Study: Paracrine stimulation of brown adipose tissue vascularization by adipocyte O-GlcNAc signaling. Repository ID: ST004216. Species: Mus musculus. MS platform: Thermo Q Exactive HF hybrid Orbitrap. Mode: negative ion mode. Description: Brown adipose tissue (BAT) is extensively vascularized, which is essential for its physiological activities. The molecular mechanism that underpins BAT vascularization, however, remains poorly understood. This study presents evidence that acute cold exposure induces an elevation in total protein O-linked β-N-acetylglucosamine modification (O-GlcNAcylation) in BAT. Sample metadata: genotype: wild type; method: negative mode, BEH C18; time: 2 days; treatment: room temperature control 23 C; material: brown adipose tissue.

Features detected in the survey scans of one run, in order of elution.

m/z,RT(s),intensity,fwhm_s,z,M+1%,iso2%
299.026,442,2.1e4,4,-,-,-
446.141,442,1.2e4,3,-,-,-
309.171,442,1.2e4,11,-,-,-
174.956,442,2.8e5,11,-,-,-
313.148,442,8.9e4,3,1,15,-
223.028,442,5.7e4,3,-,-,-
297.047,444,2.0e4,3,-,-,-
254.176,444,1.6e4,3,-,-,-
193.087,444,1.5e5,2,1,9,-
239.165,444,4.2e4,3,1,15,-
329.233,445,1.3e5,5,1,15,-
195.139,445,6.0e4,3,1,12,-
241.144,445,1.6e4,8,-,-,-
354.229,445,1.3e4,5,-,-,-
239.129,445,2.1e5,3,1,15,-
250.083,445,2.0e4,3,-,-,-
533.311,446,2.4e4,3,1,33,-
272.186,446,2.3e4,4,-,-,-
304.213,446,1.3e4,3,-,-,-
426.145,447,6.4e4,3,1,16,-
325.148,447,3.3e4,3,-,-,-
476.265,447,2.8e4,5,1,36,-
416.116,447,2.5e4,3,-,-,-
443.135,447,2.3e4,3,-,-,-
177.092,447,1.7e4,3,-,-,-
394.917,447,1.2e4,90,-,-,-
351.218,447,5.0e4,3,1,18,-
356.244,447,2.1e4,5,-,-,-
355.158,448,8.3e4,3,1,18,-
377.140,448,1.6e4,3,-,-,-
227.165,449,2.1e4,9,-,-,-
258.942,449,1.8e4,110,-,-,-
309.171,450,3.3e4,3,-,-,-
223.134,452,8.3e4,3,1,13,-
420.250,453,1.1e5,3,1,24,-
374.245,453,5.9e4,3,1,22,-
437.240,453,3.6e4,3,-,-,-
324.218,453,6.8e4,3,1,15,-
325.202,453,3.8e4,4,1,19,-
451.270,454,1.4e5,3,1,27,-
